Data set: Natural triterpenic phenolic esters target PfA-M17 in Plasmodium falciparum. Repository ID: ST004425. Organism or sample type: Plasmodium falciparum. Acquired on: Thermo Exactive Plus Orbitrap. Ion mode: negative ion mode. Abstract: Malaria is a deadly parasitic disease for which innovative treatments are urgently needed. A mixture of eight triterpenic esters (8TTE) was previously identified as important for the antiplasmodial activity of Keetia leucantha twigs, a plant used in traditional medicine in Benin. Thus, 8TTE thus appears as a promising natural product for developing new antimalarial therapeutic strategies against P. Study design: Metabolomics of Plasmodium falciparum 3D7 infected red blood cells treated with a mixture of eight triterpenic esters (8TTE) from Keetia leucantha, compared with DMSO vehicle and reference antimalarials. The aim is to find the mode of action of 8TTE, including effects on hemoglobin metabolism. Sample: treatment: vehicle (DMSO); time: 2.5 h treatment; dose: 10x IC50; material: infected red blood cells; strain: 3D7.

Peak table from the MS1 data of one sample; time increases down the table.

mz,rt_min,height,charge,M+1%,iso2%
88.040,3.79,2.9e6,-,-,-
87.045,3.80,4.1e6,1,5,-
382.171,3.82,4.5e6,1,18,2
87.045,3.82,4.1e6,1,5,-
137.040,3.83,4.3e6,-,-,-
88.040,3.85,3.3e6,-,-,-
141.016,3.85,1.9e6,-,-,-
87.045,3.87,4.0e6,-,-,-
114.019,3.87,9.2e5,-,-,-
230.006,3.88,4.7e5,-,-,-
88.040,3.88,4.4e6,1,4,-
115.003,3.88,3.0e6,-,-,-
96.969,3.88,4.5e5,-,-,-
265.066,3.89,1.7e6,1,9,-
116.928,3.89,1.0e6,-,-,-
442.067,3.89,4.7e5,1,13,-
87.045,3.90,3.6e6,1,5,4
292.059,3.90,7.8e5,1,5,-
174.956,3.91,6.7e5,-,-,-
115.003,3.93,2.8e6,1,6,-
88.040,3.94,4.3e6,-,-,-
87.045,3.94,4.0e6,-,-,-
114.019,3.94,1.0e6,1,7,-
96.969,3.94,4.8e5,-,-,-
87.045,3.96,3.6e6,-,-,-
187.108,3.96,4.6e5,1,9,-
189.051,3.97,1.5e6,-,-,-
87.045,3.98,3.9e6,-,-,-
88.040,3.99,3.3e6,1,3,-
322.088,4.02,6.6e5,1,13,3
87.045,4.04,3.8e6,-,-,-
141.016,4.04,3.2e6,-,-,-
87.045,4.05,3.9e6,-,-,-
87.045,4.08,3.9e6,-,-,-
171.040,4.08,3.7e6,1,7,1
189.051,4.08,2.8e6,1,6,1
116.928,4.08,1.0e6,-,-,-
160.935,4.12,5.0e5,-,-,-
141.016,4.13,4.3e6,-,-,-
146.045,4.14,1.1e6,-,-,-
87.045,4.15,4.3e6,-,-,-
174.956,4.15,6.3e5,-,-,-
87.045,4.17,4.0e6,-,-,-
87.045,4.19,4.2e6,-,-,-
87.045,4.21,4.0e6,-,-,-
246.072,4.26,4.1e6,1,9,1
228.062,4.26,1.2e6,1,9,1
116.928,4.26,1.0e6,-,-,-
341.145,4.26,8.4e5,1,15,-
268.054,4.27,5.0e5,1,9,-
219.076,4.29,6.5e5,1,13,-
87.045,4.30,4.4e6,-,-,-
87.045,4.36,4.5e6,-,-,-
303.093,4.37,4.8e5,1,12,-
87.045,4.38,4.6e6,-,-,-
87.045,4.40,4.3e6,-,-,-
87.045,4.42,4.5e6,-,-,-
360.115,4.50,1.1e6,1,13,-
96.969,4.51,7.9e5,-,-,-
203.066,4.56,1.1e6,1,8,2
87.045,4.60,4.4e6,-,-,-
87.045,4.62,4.7e6,-,-,-
116.928,4.62,8.9e5,-,-,-
87.045,4.65,4.7e6,-,-,-
96.969,4.65,8.4e5,-,-,-
87.045,4.68,4.6e6,-,-,-
87.045,4.72,4.5e6,-,-,-
96.969,4.72,8.9e5,-,-,-
87.045,4.76,4.7e6,-,-,-
233.077,4.76,1.7e6,1,9,-
116.928,4.76,9.9e5,-,-,-
96.969,4.76,9.1e5,-,-,-
223.019,4.82,6.9e5,-,-,-
116.928,4.87,1.0e6,-,-,-
96.969,4.87,9.1e5,-,-,-
155.001,4.87,8.0e5,-,-,-
119.034,4.87,4.8e5,-,-,-
165.040,4.95,5.2e5,1,6,-
547.119,4.96,2.4e6,1,18,3
116.928,4.97,9.5e5,-,-,-
192.033,4.97,7.7e5,1,5,4
96.969,4.99,8.3e5,-,-,-
290.098,5.04,1.7e6,1,11,-
174.956,5.04,6.2e5,-,-,-
333.058,5.11,1.5e6,1,10,2
261.058,5.13,5.1e5,1,9,-
272.088,5.16,2.7e6,1,12,1
174.956,5.20,5.7e5,-,-,-
447.061,5.23,4.6e5,1,12,8
135.029,5.24,1.8e6,-,-,-
391.108,5.25,4.5e6,1,13,2
277.053,5.25,2.6e6,1,10,2
413.089,5.25,1.2e6,1,14,4
437.068,5.26,8.4e5,1,14,3
135.029,5.27,2.6e6,1,4,-
141.016,5.29,3.9e6,-,-,-
258.037,5.30,2.8e6,1,7,-
274.103,5.34,7.4e5,1,11,-
323.013,5.34,5.1e5,1,8,-
176.056,5.37,1.1e6,1,6,1
201.025,5.38,7.3e5,-,-,-
336.086,5.38,7.1e5,1,10,4
269.074,5.42,5.2e5,1,11,-
174.956,5.45,6.1e5,-,-,-
217.002,5.46,2.7e6,1,7,-
116.928,5.46,8.6e5,-,-,-
223.019,5.49,8.2e5,-,-,-
272.053,5.49,6.2e5,1,8,-
418.831,5.60,5.7e5,1,6,-
267.071,5.61,3.3e6,1,10,-
116.928,5.67,9.1e5,-,-,-
208.912,5.67,6.6e5,-,-,-
257.878,5.67,4.4e5,-,-,-
116.928,5.75,9.0e5,-,-,-
446.055,5.94,1.6e6,-,-,-
467.033,5.96,1.3e6,-,-,-
249.977,5.99,5.9e5,-,-,-
116.928,6.00,9.7e5,-,-,-
232.974,6.01,7.2e5,1,7,1
119.034,6.04,5.1e5,-,-,-
141.016,6.10,4.3e6,-,-,-
96.969,6.11,1.7e6,-,-,-
87.045,6.13,4.5e6,-,-,-
96.969,6.13,2.7e6,-,-,-
164.071,6.14,1.1e6,-,-,-
87.045,6.16,4.3e6,-,-,-
141.016,6.17,4.2e6,-,-,-
245.042,6.17,7.5e5,-,-,-
247.092,6.18,1.8e6,1,10,-
246.073,6.25,1.2e6,1,12,-
165.074,6.28,3.9e6,1,4,1
116.928,6.28,8.4e5,-,-,-
284.029,6.28,8.2e5,1,10,-
147.044,6.28,5.2e5,1,12,-
262.047,6.29,2.4e6,1,12,2
231.097,6.29,1.2e6,1,11,-
140.976,6.34,1.2e6,-,-,-
116.928,6.36,8.7e5,-,-,-
87.045,6.39,4.4e6,-,-,-
178.972,6.39,2.4e6,-,-,-
216.927,6.39,2.0e6,-,-,-
174.946,6.39,9.8e5,-,-,-
160.935,6.39,4.6e5,-,-,-
98.973,6.40,5.3e5,-,-,-
87.045,6.41,4.1e6,-,-,-
122.965,6.43,5.4e5,-,-,-
98.973,6.45,8.0e5,-,-,-
267.072,6.45,6.6e5,1,14,-
314.904,6.46,1.4e6,-,-,-
196.894,6.47,7.1e5,-,-,-
196.949,6.48,1.2e6,-,-,-
158.924,6.49,4.6e5,-,-,-
220.942,6.50,6.0e5,-,-,-
412.880,6.53,1.3e6,-,-,-
158.924,6.53,6.1e5,-,-,-
196.894,6.54,9.4e5,-,-,-
510.857,6.54,8.1e5,-,-,-
608.833,6.54,4.4e5,-,-,-
122.965,6.55,6.8e5,-,-,-
140.976,6.56,2.5e6,-,-,-
178.972,6.56,1.6e6,-,-,-
216.927,6.56,1.4e6,-,-,-
98.973,6.57,1.5e6,-,-,-
119.034,6.57,7.2e5,-,-,-
194.964,6.62,4.4e5,-,-,-
194.941,6.63,1.2e6,-,-,-
119.034,6.64,8.9e5,-,-,-
139.979,6.64,6.3e5,-,-,-
292.913,6.64,5.7e5,-,-,-
96.964,6.66,9.8e5,-,-,-
292.914,6.66,7.0e5,-,-,-
158.924,6.66,5.5e5,-,-,-
116.928,6.67,1.5e6,-,-,-
140.976,6.68,3.0e6,-,-,-
194.926,6.68,6.7e5,-,-,-
174.946,6.70,6.1e5,-,-,-
98.973,6.71,2.7e6,-,-,-
178.939,6.72,8.4e5,-,-,-
139.979,6.76,6.7e5,-,-,-
98.973,6.77,3.3e6,-,-,-
194.941,6.77,1.7e6,-,-,-
194.917,6.78,4.6e5,-,-,-
178.939,6.79,9.6e5,-,-,-
96.943,6.79,1.4e6,-,-,-
96.956,6.79,9.4e5,-,-,-
96.982,6.79,8.6e5,-,-,-
96.995,6.80,1.3e6,-,-,-
96.975,6.80,1.1e6,-,-,-
194.957,6.80,6.5e5,-,-,-
96.944,6.80,6.0e5,-,-,-
96.977,6.81,1.7e6,-,-,-
96.965,6.81,1.6e6,-,-,-
194.926,6.81,5.3e5,-,-,-
140.976,6.82,3.6e6,-,-,-
98.973,6.84,4.1e6,-,-,-
156.990,6.84,2.8e6,-,-,-
294.926,6.85,4.7e6,-,-,-
97.105,6.90,6.3e5,-,-,-
194.933,6.91,9.7e5,-,-,-
345.069,6.91,7.0e5,-,-,-
